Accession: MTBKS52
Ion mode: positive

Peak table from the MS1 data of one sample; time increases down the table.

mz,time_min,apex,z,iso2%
177.055,4.11,3.0e0,-,-
447.086,4.12,2.7e1,-,-
186.953,4.14,2.8e1,-,-
604.112,4.14,8.1e0,-,-
1181.194,4.14,6.5e0,-,-
100.013,4.14,4.1e0,-,-
1693.464,4.16,2.5e1,-,-
145.933,4.16,1.5e1,-,-
589.115,4.16,8.1e0,-,-
901.156,4.17,1.6e1,2,-
566.530,4.18,1.8e1,-,-
100.506,4.19,7.1e0,-,-
149.954,4.19,5.1e0,-,-
126.952,4.19,5.1e0,-,-
112.012,4.21,1.4e1,-,-
757.211,4.23,2.2e1,-,-
186.959,4.24,3.8e1,-,-
141.960,4.24,3.3e1,-,-
169.981,4.25,1.3e1,-,-
117.932,4.25,6.2e0,-,-
789.332,4.25,3.0e0,-,-
151.045,4.26,1.1e1,-,-
647.082,4.27,1.9e1,-,-
1211.288,4.28,2.2e1,-,-
529.053,4.29,3.3e1,-,-
945.658,4.29,2.8e1,-,-
435.113,4.29,1.8e1,-,-
112.016,4.30,1.6e1,-,-
636.240,4.30,1.3e1,-,-
611.171,4.31,2.8e1,-,-
158.006,4.33,1.7e1,-,-
145.930,4.33,1.4e1,-,-
787.223,4.33,9.1e0,-,-
143.033,4.34,5.1e0,-,-
611.150,4.35,1.9e1,-,-
115.962,4.35,1.2e1,-,-
110.017,4.36,1.3e1,-,-
139.991,4.36,1.2e1,-,-
114.974,4.36,1.2e1,-,-
186.959,4.36,3.9e1,-,-
159.965,4.36,1.2e1,-,-
406.051,4.37,1.9e1,-,-
184.979,4.37,8.1e0,-,-
156.971,4.39,9.9e0,-,-
771.214,4.41,3.7e1,-,-
623.129,4.41,1.4e1,-,-
102.015,4.41,9.1e0,-,-
843.130,4.41,1.8e1,-,-
845.132,4.41,7.1e0,-,-
1056.665,4.41,7.1e0,-,-
886.099,4.41,6.1e0,-,-
1465.281,4.42,3.1e1,-,-
1436.289,4.42,1.0e1,-,-
177.055,4.43,1.8e1,-,-
580.159,4.43,1.7e1,-,-
676.103,4.43,1.5e1,-,-
117.939,4.43,1.1e1,-,-
579.168,4.44,3.9e1,-,-
115.969,4.45,1.0e1,-,-
145.931,4.46,1.3e1,-,-
111.986,4.46,1.3e1,-,-
158.008,4.47,1.8e1,-,-
184.986,4.47,8.1e0,-,-
100.508,4.48,1.2e1,-,-
581.160,4.48,7.1e0,-,-
771.217,4.49,2.9e1,-,-
597.188,4.51,1.1e1,-,-
141.959,4.52,3.8e1,-,-
593.150,4.52,2.0e1,-,-
110.014,4.52,1.4e1,-,-
655.140,4.52,8.1e0,-,-
102.014,4.53,8.7e0,-,-
169.983,4.54,1.5e1,-,-
154.989,4.54,1.4e1,-,-
159.961,4.54,1.2e1,-,-
578.156,4.54,7.1e0,-,-
141.958,4.55,3.8e1,-,-
565.147,4.55,2.0e1,-,-
158.006,4.56,2.6e1,-,-
449.130,4.56,7.1e0,-,-
112.961,4.57,1.0e1,-,-
100.512,4.58,9.1e0,-,-
117.936,4.60,6.1e0,-,-
111.521,4.63,9.1e0,-,-
521.196,4.65,3.9e1,-,-
559.153,4.65,2.0e1,-,-
137.060,4.66,2.6e1,-,-
609.180,4.67,3.9e1,-,-
145.930,4.67,1.2e1,-,-
115.967,4.67,1.2e1,-,-
540.241,4.68,2.4e1,-,-
165.063,4.68,1.6e1,-,-
139.990,4.69,9.1e0,-,-
111.523,4.69,7.1e0,-,-
625.194,4.71,1.9e1,-,-
182.966,4.71,1.2e1,-,-
156.966,4.72,1.2e1,-,-
143.960,4.72,7.1e0,-,-
110.020,4.73,1.5e1,-,-
140.959,4.73,6.1e0,-,-
433.128,4.74,5.1e0,-,-
698.705,4.76,6.1e0,-,-
141.961,4.78,3.9e1,-,-
139.991,4.78,8.1e0,-,-
159.962,4.79,1.3e1,-,-
343.107,4.79,4.1e0,-,-
159.969,4.79,1.2e1,-,-
112.013,4.81,1.4e1,-,-
207.063,4.83,9.1e0,-,-
147.045,4.84,3.3e1,-,-
828.167,4.85,3.0e1,-,-
857.131,4.85,2.4e1,-,-
1602.445,4.85,1.7e1,-,-
1626.333,4.85,1.6e1,-,-
143.960,4.85,5.1e0,-,-
829.152,4.86,2.1e1,-,-
799.142,4.86,2.0e1,-,-
814.189,4.86,1.6e1,-,-
809.150,4.87,2.1e1,-,-
778.035,4.87,1.4e1,-,-
112.958,4.87,9.0e0,-,-
651.078,4.87,6.1e0,-,-
414.067,4.88,2.1e1,-,-
100.507,4.88,1.0e1,-,-
853.108,4.88,8.1e0,-,-
866.149,4.88,6.1e0,-,-
141.963,4.89,3.4e1,-,-
111.522,4.89,6.1e0,-,-
509.119,4.90,3.8e1,-,-
595.164,4.90,3.1e1,-,-
102.012,4.90,1.0e1,-,-
754.131,4.90,6.1e0,-,-
625.164,4.91,2.1e1,-,-
464.117,4.91,7.1e0,-,-
851.244,4.92,1.2e1,-,-
154.990,4.93,1.1e1,-,-
130.004,4.94,1.0e1,-,-
102.021,4.95,7.1e0,-,-
596.166,4.98,1.5e1,-,-
325.107,4.98,1.1e1,-,-
671.189,4.99,3.6e1,-,-
183.191,4.99,1.1e1,-,-
126.962,4.99,6.2e0,-,-
741.215,5.00,2.0e1,-,-
112.014,5.00,2.0e1,-,-
578.148,5.01,1.3e1,-,-
114.970,5.01,1.6e1,-,-
171.995,5.01,1.4e1,-,-
595.160,5.03,3.1e1,-,-
117.934,5.03,1.1e1,-,-
569.826,5.05,2.4e1,-,-
111.983,5.05,2.1e1,-,-
611.180,5.06,1.0e1,-,-
802.241,5.06,8.1e0,-,-
112.015,5.07,2.1e1,-,-
100.509,5.07,1.4e1,-,-
145.933,5.07,1.3e1,-,-
115.961,5.09,1.0e1,-,-
627.185,5.11,1.6e1,-,-
114.974,5.11,1.4e1,-,-
110.020,5.12,1.7e1,-,-
594.282,5.16,2.2e1,-,-
112.961,5.18,1.1e1,-,-
130.012,5.18,9.3e0,-,-
493.278,5.18,6.1e0,-,-
114.970,5.18,1.6e1,-,-
100.510,5.20,1.0e1,-,-
110.017,5.21,1.1e1,-,-
550.246,5.22,1.4e1,-,-
111.521,5.22,7.1e0,-,-
111.986,5.23,1.6e1,-,-
158.002,5.24,2.1e1,-,-
159.957,5.24,1.5e1,-,-
105.034,5.24,1.2e1,-,-
123.043,5.24,9.1e0,-,-
891.195,5.26,2.6e1,-,-
130.008,5.26,9.4e0,-,-
241.883,5.26,8.1e0,-,-
171.993,5.27,1.5e1,-,-
401.159,5.27,1.4e1,-,-
877.149,5.27,1.1e1,-,-
143.960,5.28,1.2e1,-,-
766.313,5.29,1.0e1,-,-
843.226,5.29,6.1e0,-,-
111.981,5.31,1.6e1,-,-
139.985,5.31,1.1e1,-,-
524.255,5.31,7.9e0,-,-
773.205,5.32,7.1e0,-,-
158.003,5.33,1.9e1,-,-
195.138,5.35,2.6e1,-,-
159.962,5.35,1.4e1,-,-
145.933,5.35,1.3e1,-,-
266.062,5.35,1.3e1,-,-
139.980,5.35,8.4e0,-,-
993.287,5.35,7.1e0,-,-
149.954,5.35,5.1e0,-,-
520.238,5.36,2.4e1,-,-
156.969,5.37,1.6e1,-,-
184.994,5.37,9.1e0,-,-
100.010,5.37,4.1e0,-,-
110.020,5.38,1.7e1,-,-
835.247,5.40,1.8e1,-,-
158.008,5.40,1.7e1,-,-
102.126,5.40,4.1e0,-,-
111.522,5.40,7.1e0,-,-
117.935,5.41,1.0e1,-,-
223.990,5.41,6.1e0,-,-
112.515,5.42,6.1e0,-,-
111.983,5.45,1.9e1,-,-
169.978,5.45,1.5e1,-,-
130.014,5.45,8.1e0,-,-
127.968,5.45,5.1e0,-,-
659.191,5.46,3.4e1,-,-
113.017,5.46,7.1e0,-,-
241.881,5.47,6.1e0,-,-
115.965,5.48,2.0e1,-,-
129.951,5.49,4.6e0,-,-
154.990,5.50,1.9e1,-,-
714.208,5.52,1.7e1,-,-
114.969,5.54,1.4e1,-,-
171.995,5.55,1.8e1,-,-
115.963,5.55,1.7e1,-,-
130.011,5.55,7.4e0,-,-
715.190,5.56,2.3e1,-,-
391.281,5.56,6.1e0,-,-
145.929,5.57,1.7e1,-,-
111.980,5.60,1.4e1,-,-
741.194,5.60,9.0e0,-,-
114.075,5.60,4.1e0,-,-
112.957,5.61,1.2e1,-,-
115.969,5.64,1.2e1,-,-
599.306,5.65,2.3e1,-,-
158.004,5.67,2.1e1,-,-
771.215,5.72,3.4e1,1,-
773.249,5.72,1.0e1,-,-
112.019,5.73,2.9e1,-,-
112.958,5.73,1.5e1,-,-
117.942,5.75,1.4e1,-,-
182.986,5.75,1.3e1,-,-
143.955,5.75,1.2e1,-,-
331.077,5.77,3.2e1,-,-
143.033,5.78,4.1e0,-,-
331.208,5.78,7.1e0,-,-
111.524,5.81,9.1e0,-,-
159.963,5.83,1.8e1,-,-
100.509,5.83,1.6e1,-,-
158.000,5.83,1.5e1,-,-
331.216,5.83,1.1e1,-,-
114.970,5.84,1.0e1,-,-
126.961,5.84,5.2e0,-,-
156.968,5.86,1.0e1,-,-
775.215,5.87,1.8e1,-,-
776.203,5.89,7.7e0,-,-
100.013,5.89,5.1e0,-,-
159.968,5.89,1.6e1,-,-
121.029,5.89,1.5e1,-,-
143.961,5.89,7.1e0,-,-
801.210,5.89,5.1e0,-,-
139.038,5.90,2.5e1,-,-
233.989,5.90,1.9e1,-,-
182.987,5.91,1.1e1,-,-
113.023,5.91,6.1e0,-,-
358.141,5.92,3.2e1,-,-
111.981,5.92,2.0e1,-,-
1123.186,5.92,7.1e0,-,-
100.506,5.93,1.7e1,-,-
115.967,5.93,1.7e1,-,-
112.515,5.93,6.1e0,-,-
130.003,5.94,9.1e0,-,-
139.993,5.95,1.5e1,-,-
745.203,5.95,1.2e1,-,-
159.971,5.96,1.8e1,-,-
102.019,5.96,1.0e1,-,-
114.971,5.97,1.5e1,-,-
102.007,5.98,5.1e0,-,-
236.937,6.00,7.3e0,-,-
211.128,6.01,1.2e1,-,-
145.935,6.02,1.2e1,-,-
719.236,6.02,5.1e0,-,-
115.961,6.03,1.8e1,-,-
184.980,6.03,8.3e0,-,-
199.994,6.03,8.1e0,-,-
699.194,6.05,3.9e1,-,-
143.962,6.06,1.1e1,-,-
151.946,6.06,4.1e0,-,-
223.982,6.08,4.1e0,-,-
761.199,6.09,1.4e1,-,-
187.957,6.11,3.0e0,-,-
145.930,6.12,1.4e1,-,-
100.009,6.12,5.1e0,-,-
111.518,6.13,1.2e1,-,-
391.270,6.13,4.1e0,-,-
112.960,6.14,1.7e1,-,-
241.887,6.15,1.3e1,-,-
117.963,6.15,7.1e0,-,-
711.182,6.15,5.1e0,-,-
111.984,6.16,2.0e1,-,-
139.984,6.20,1.5e1,-,-
117.934,6.20,1.1e1,-,-
169.981,6.21,1.9e1,-,-
171.995,6.21,1.2e1,-,-
159.970,6.22,1.5e1,-,-
114.975,6.22,9.7e0,-,-
111.523,6.23,9.1e0,-,-
112.514,6.25,6.1e0,-,-
689.205,6.27,3.8e1,-,-
102.017,6.27,1.4e1,-,-
100.506,6.27,1.2e1,-,-
112.956,6.28,1.2e1,-,-
169.975,6.29,1.4e1,-,-
156.964,6.30,1.7e1,-,-
161.133,6.30,6.1e0,-,-
301.254,6.31,2.1e1,-,-
112.015,6.32,3.2e1,-,-
110.018,6.32,2.5e1,-,-
481.307,6.32,2.5e1,-,-
847.238,6.32,4.1e0,-,-
141.965,6.33,3.6e1,-,-
145.929,6.33,1.4e1,-,-
100.005,6.33,5.1e0,-,-
669.179,6.34,2.1e1,-,-
114.971,6.35,1.5e1,-,-
130.010,6.35,1.4e1,-,-
111.981,6.36,2.1e1,-,-
478.149,6.36,1.4e1,-,-
158.003,6.38,2.2e1,-,-
171.996,6.38,1.7e1,-,-
177.058,6.38,1.3e1,-,-
547.294,6.39,2.3e1,-,-
139.987,6.39,1.1e1,-,-
187.960,6.39,5.4e0,-,-
115.964,6.40,1.5e1,-,-
126.963,6.40,9.1e0,-,-
199.992,6.42,5.1e0,-,-
114.080,6.43,3.0e0,-,-
112.961,6.44,1.5e1,-,-
182.978,6.44,1.2e1,-,-
241.891,6.44,1.8e1,-,-
112.017,6.45,3.3e1,-,-
154.986,6.45,2.4e1,-,-
111.522,6.45,8.1e0,-,-
154.995,6.46,1.8e1,-,-
145.930,6.47,1.5e1,-,-
149.955,6.48,8.8e0,-,-
142.970,6.49,8.1e0,-,-
131.968,6.49,6.1e0,-,-
159.967,6.49,1.6e1,-,-
405.127,6.49,1.1e1,-,-
111.523,6.51,8.1e0,-,-
143.959,6.52,9.1e0,-,-
124.955,6.52,5.1e0,-,-
241.882,6.53,1.3e1,-,-
253.904,6.54,3.0e0,-,-
1048.219,6.55,5.6e0,-,-
112.960,6.55,1.6e1,-,-
102.017,6.56,9.4e0,-,-
127.976,6.56,4.1e0,-,-
258.892,6.58,1.0e1,-,-
143.951,6.58,9.1e0,-,-
391.278,6.58,5.1e0,-,-
176.976,6.59,5.1e0,-,-
111.984,6.60,2.6e1,-,-
156.970,6.60,1.4e1,-,-
316.235,6.60,6.1e0,-,-
202.954,6.60,3.0e0,-,-
126.967,6.60,8.1e0,-,-
159.960,6.61,1.4e1,-,-
102.134,6.62,2.0e0,-,-
130.009,6.63,1.0e1,-,-
1346.945,6.63,2.0e0,-,-
143.033,6.64,5.1e0,-,-
835.248,6.64,4.1e0,-,-
272.210,6.64,3.0e0,-,-
117.931,6.66,6.1e0,-,-
145.938,6.66,2.0e1,-,-
171.992,6.66,1.6e1,-,-
236.947,6.67,7.1e0,-,-
659.268,6.67,3.0e0,-,-
938.278,6.67,2.0e0,-,-
159.969,6.68,1.4e1,-,-
241.885,6.68,1.3e1,-,-
143.962,6.68,8.1e0,-,-
1381.082,6.68,2.0e0,-,-
115.967,6.69,1.7e1,-,-
113.007,6.69,3.0e0,-,-
110.016,6.71,2.2e1,-,-
146.987,6.71,3.0e0,-,-
141.959,6.71,3.6e1,-,-
153.958,6.71,7.1e0,-,-
139.990,6.73,1.0e1,-,-
101.507,6.73,5.1e0,-,-
143.953,6.74,1.0e1,-,-
625.188,6.74,2.0e0,-,-
158.000,6.75,2.1e1,-,-
111.981,6.75,2.0e1,-,-
110.018,6.75,1.7e1,-,-
165.989,6.75,7.1e0,-,-
112.525,6.75,5.1e0,-,-
467.266,6.76,3.0e0,-,-
176.979,6.77,5.1e0,-,-
